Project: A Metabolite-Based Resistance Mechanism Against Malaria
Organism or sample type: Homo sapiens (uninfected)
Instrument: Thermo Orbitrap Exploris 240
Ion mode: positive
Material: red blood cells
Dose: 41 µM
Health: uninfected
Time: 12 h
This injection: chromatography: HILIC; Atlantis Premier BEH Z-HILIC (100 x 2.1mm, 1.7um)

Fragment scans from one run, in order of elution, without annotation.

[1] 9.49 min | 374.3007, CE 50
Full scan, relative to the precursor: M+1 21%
++++ (above 50% of base peak):
93.973, 101.042, 347.742, 368.652

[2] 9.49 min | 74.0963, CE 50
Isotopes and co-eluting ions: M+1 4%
++++ (above 50% of base peak):
74.096
++ (4-15%):
46.065

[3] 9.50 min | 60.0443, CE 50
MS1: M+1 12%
++++ (above 50% of base peak):
60.044
+++ (15-50%):
43.018
+ (below 4%):
42.034

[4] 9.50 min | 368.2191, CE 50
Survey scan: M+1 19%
++++ (above 50% of base peak):
70.466, 112.487, 331.221

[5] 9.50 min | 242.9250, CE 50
++++ (above 50% of base peak):
85.264, 140.140, 156.735

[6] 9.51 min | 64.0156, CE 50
++++ (above 50% of base peak):
41.826, 48.684, 59.836, 61.918

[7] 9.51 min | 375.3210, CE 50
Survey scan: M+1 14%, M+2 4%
++++ (above 50% of base peak):
54.621, 56.120, 60.163, 61.738, 182.039

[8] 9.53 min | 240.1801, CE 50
++++ (above 50% of base peak):
132.121, 205.843

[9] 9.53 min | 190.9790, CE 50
++++ (above 50% of base peak):
49.170, 49.677, 55.441, 62.682, 111.691

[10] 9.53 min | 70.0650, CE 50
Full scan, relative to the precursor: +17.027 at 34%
++++ (above 50% of base peak):
70.065
+++ (15-50%):
44.857

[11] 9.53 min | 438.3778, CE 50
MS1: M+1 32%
++++ (above 50% of base peak):
77.718, 407.842

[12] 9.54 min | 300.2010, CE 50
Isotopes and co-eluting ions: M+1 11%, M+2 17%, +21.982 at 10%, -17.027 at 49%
++++ (above 50% of base peak):
63.075, 76.604, 98.163, 186.436, 194.601

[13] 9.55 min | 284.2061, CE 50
++++ (above 50% of base peak):
121.094, 160.921, 239.105

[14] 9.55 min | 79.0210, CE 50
++++ (above 50% of base peak):
79.021
+++ (15-50%):
63.998

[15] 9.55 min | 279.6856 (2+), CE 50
++++ (above 50% of base peak):
279.686
+++ (15-50%):
84.081, 120.081, 183.149, 206.152
++ (4-15%):
60.081, 67.054, 70.065, 240.171, 306.217
+ (below 4%):
128.107, 138.091, 166.085, 195.149, 206.652, 241.154, 334.212

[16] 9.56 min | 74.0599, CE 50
++++ (above 50% of base peak):
46.065
++ (4-15%):
74.060

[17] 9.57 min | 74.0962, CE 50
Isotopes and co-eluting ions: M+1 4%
++++ (above 50% of base peak):
74.096
++ (4-15%):
46.065

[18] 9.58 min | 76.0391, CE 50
++++ (above 50% of base peak):
64.814, 76.039

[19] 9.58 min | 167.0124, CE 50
++++ (above 50% of base peak):
84.960, 128.882
+++ (15-50%):
132.058

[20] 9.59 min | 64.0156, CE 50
++++ (above 50% of base peak):
45.911, 54.655

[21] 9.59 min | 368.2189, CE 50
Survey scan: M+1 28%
++++ (above 50% of base peak):
59.101, 65.696, 97.167, 335.577

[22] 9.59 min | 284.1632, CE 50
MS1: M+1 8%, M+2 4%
++++ (above 50% of base peak):
241.102
+++ (15-50%):
240.109
++ (4-15%):
87.121, 131.118, 180.912, 239.107

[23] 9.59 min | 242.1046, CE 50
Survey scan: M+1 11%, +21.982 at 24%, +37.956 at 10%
++++ (above 50% of base peak):
242.105
+++ (15-50%):
132.122
++ (4-15%):
70.065, 71.068, 81.937, 89.079, 113.103, 222.261

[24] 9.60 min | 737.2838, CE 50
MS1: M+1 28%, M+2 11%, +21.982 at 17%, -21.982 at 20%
++++ (above 50% of base peak):
261.088

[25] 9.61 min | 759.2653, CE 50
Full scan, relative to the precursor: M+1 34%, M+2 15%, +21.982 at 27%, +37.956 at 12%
++++ (above 50% of base peak):
283.070
++ (4-15%):
261.088

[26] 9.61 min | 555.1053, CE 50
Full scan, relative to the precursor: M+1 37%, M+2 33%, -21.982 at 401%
++++ (above 50% of base peak):
317.007
++ (4-15%):
258.964, 286.997, 524.116

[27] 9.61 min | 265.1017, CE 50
++++ (above 50% of base peak):
247.092
++ (4-15%):
60.068, 63.034, 99.944, 114.072, 231.881, 254.166

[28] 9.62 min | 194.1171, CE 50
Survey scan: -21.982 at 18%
++++ (above 50% of base peak):
135.044, 194.117
+++ (15-50%):
58.065, 93.058, 107.049

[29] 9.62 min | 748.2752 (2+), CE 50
++++ (above 50% of base peak):
261.088, 283.070
+++ (15-50%):
228.422, 317.094
++ (4-15%):
186.925, 398.085, 1177.328

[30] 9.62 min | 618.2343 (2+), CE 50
++++ (above 50% of base peak):
261.087
+++ (15-50%):
149.688, 160.725, 164.650, 185.537, 225.155, 298.622, 351.777, 359.097

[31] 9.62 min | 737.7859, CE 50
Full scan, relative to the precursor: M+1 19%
++++ (above 50% of base peak):
261.088
++ (4-15%):
262.091

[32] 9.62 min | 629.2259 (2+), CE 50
++++ (above 50% of base peak):
261.089, 283.070, 692.335, 783.017
+++ (15-50%):
447.756, 1255.281

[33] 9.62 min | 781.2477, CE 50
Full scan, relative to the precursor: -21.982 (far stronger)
++++ (above 50% of base peak):
261.088, 283.069
+++ (15-50%):
543.149
++ (4-15%):
127.895, 211.091, 242.820, 278.078, 287.082, 305.098

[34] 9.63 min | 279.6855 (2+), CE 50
++++ (above 50% of base peak):
206.152, 279.686
+++ (15-50%):
70.065, 84.081, 120.080, 183.149, 306.217
++ (4-15%):
67.054, 69.447, 87.459, 128.313, 138.092, 144.140, 182.772, 240.173, 241.155

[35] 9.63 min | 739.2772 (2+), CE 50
++++ (above 50% of base peak):
261.088
+++ (15-50%):
262.091, 263.084
++ (4-15%):
157.133

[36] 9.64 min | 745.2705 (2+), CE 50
++++ (above 50% of base peak):
261.088
+++ (15-50%):
277.061
++ (4-15%):
178.965, 199.613, 273.035, 309.815, 326.655, 398.123, 507.171, 639.857, 681.967

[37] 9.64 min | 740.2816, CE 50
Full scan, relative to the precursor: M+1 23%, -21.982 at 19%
++++ (above 50% of base peak):
261.088
+++ (15-50%):
262.091, 263.084, 264.087
++ (4-15%):
157.134

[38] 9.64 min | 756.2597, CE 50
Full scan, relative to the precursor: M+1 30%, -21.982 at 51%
++++ (above 50% of base peak):
277.061, 279.059
+++ (15-50%):
146.132, 278.062, 280.062, 475.799

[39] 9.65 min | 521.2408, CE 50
++++ (above 50% of base peak):
283.070
++ (4-15%):
89.545, 228.415, 238.527, 485.554

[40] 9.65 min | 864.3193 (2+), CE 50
++++ (above 50% of base peak):
261.088, 277.062
++ (4-15%):
167.218, 195.429, 256.744, 262.091, 279.147, 555.439, 1479.219

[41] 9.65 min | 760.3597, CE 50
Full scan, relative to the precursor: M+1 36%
++++ (above 50% of base peak):
283.070
+++ (15-50%):
239.106, 261.086, 284.073
++ (4-15%):
99.083, 155.934, 262.085, 393.882

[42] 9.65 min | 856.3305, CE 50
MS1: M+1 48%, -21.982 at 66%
++++ (above 50% of base peak):
261.087
+++ (15-50%):
101.503, 152.410, 254.395

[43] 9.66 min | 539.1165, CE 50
++++ (above 50% of base peak):
301.018
+++ (15-50%):
539.118
++ (4-15%):
95.060, 97.076, 121.913, 128.094, 240.958, 270.973, 299.006, 301.058, 506.898

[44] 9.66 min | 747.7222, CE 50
++++ (above 50% of base peak):
175.944, 261.090, 399.041

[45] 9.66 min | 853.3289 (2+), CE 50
++++ (above 50% of base peak):
239.106, 277.061
++ (4-15%):
228.427, 515.150, 784.777, 950.980

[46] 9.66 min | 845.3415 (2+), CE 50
++++ (above 50% of base peak):
239.106, 261.090
+++ (15-50%):
228.424, 514.542

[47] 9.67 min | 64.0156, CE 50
++++ (above 50% of base peak):
43.618, 48.917, 57.542

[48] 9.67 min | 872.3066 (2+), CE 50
++++ (above 50% of base peak):
277.061
+++ (15-50%):
228.432
++ (4-15%):
162.766, 211.407, 228.964, 271.950, 307.615, 323.274, 373.890, 925.905

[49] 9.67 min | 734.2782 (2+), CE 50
++++ (above 50% of base peak):
239.105, 277.054, 515.152
++ (4-15%):
219.985, 295.062, 473.184, 478.304

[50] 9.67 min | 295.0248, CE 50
++++ (above 50% of base peak):
295.025
++ (4-15%):
56.907, 58.612, 68.749, 85.609, 94.211, 101.811, 101.960, 134.606, 141.669

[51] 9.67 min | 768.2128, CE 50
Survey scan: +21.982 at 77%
++++ (above 50% of base peak):
157.133, 200.013, 262.007, 292.026, 293.024, 448.148, 530.116
+++ (15-50%):
180.965, 283.211

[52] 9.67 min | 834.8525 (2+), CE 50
++++ (above 50% of base peak):
239.106
++ (4-15%):
201.345, 237.926

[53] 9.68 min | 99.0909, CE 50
++++ (above 50% of base peak):
41.573, 41.753, 43.405, 45.265, 54.649, 58.065, 59.751, 60.159, 71.618, 76.411, 77.635, 88.507, 92.360

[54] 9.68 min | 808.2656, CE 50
++++ (above 50% of base peak):
160.485, 364.578

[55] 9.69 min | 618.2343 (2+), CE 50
++++ (above 50% of base peak):
177.473, 277.063, 318.954, 542.339, 767.672

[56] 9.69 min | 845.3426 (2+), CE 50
++++ (above 50% of base peak):
239.106, 261.088
+++ (15-50%):
174.911, 228.430, 262.091, 1269.282, 1655.425

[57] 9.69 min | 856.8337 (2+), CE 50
++++ (above 50% of base peak):
261.087
+++ (15-50%):
239.105, 243.904, 287.201, 290.119, 375.097, 480.253, 723.279, 817.886, 922.363, 1507.138

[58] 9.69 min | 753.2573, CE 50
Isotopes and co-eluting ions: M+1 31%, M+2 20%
++++ (above 50% of base peak):
277.061
++ (4-15%):
515.152

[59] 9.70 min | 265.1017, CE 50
++++ (above 50% of base peak):
247.092
++ (4-15%):
61.029, 64.309, 90.694, 94.755, 96.627, 114.073, 200.414

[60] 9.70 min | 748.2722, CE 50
++++ (above 50% of base peak):
261.087, 283.069
+++ (15-50%):
236.969, 466.551

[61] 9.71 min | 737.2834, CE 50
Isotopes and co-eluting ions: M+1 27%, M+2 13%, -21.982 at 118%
++++ (above 50% of base peak):
261.088
++ (4-15%):
157.133

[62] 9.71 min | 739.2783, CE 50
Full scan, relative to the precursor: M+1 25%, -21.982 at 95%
++++ (above 50% of base peak):
261.088
+++ (15-50%):
262.091, 263.084
++ (4-15%):
157.134

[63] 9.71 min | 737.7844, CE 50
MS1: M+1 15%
++++ (above 50% of base peak):
261.088
++ (4-15%):
157.133, 262.090

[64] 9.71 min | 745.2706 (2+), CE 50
++++ (above 50% of base peak):
261.088, 277.062
+++ (15-50%):
226.104, 564.122, 702.568

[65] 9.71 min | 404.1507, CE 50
++++ (above 50% of base peak):
239.106
++ (4-15%):
56.050, 74.024, 131.117

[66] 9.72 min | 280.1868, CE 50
++++ (above 50% of base peak):
58.065, 280.188
+++ (15-50%):
70.065, 84.081, 107.884, 120.081, 206.153, 248.796

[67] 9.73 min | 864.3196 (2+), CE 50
++++ (above 50% of base peak):
261.088, 277.061
++ (4-15%):
217.408, 286.613, 499.187

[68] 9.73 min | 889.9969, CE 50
++++ (above 50% of base peak):
94.220, 117.587, 122.195, 241.428, 466.788

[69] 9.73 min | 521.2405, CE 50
++++ (above 50% of base peak):
283.069
++ (4-15%):
76.598, 81.625, 94.192, 124.059, 142.283

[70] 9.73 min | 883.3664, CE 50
++++ (above 50% of base peak):
114.846, 179.096, 200.937, 568.728

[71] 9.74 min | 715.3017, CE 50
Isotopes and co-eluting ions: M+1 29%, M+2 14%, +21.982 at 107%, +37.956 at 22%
++++ (above 50% of base peak):
239.106
++ (4-15%):
88.076, 131.118

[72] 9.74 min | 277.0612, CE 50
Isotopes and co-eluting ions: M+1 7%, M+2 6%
++++ (above 50% of base peak):
277.061
+ (below 4%):
157.135

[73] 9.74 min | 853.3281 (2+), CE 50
++++ (above 50% of base peak):
239.106, 277.061
++ (4-15%):
204.258, 225.639, 324.334, 370.410, 469.299, 496.229, 515.150, 590.896, 685.318, 704.297, 1697.094

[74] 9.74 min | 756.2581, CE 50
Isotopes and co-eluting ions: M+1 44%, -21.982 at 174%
++++ (above 50% of base peak):
277.062, 279.058, 280.064
+++ (15-50%):
99.097, 99.105, 163.017, 547.804
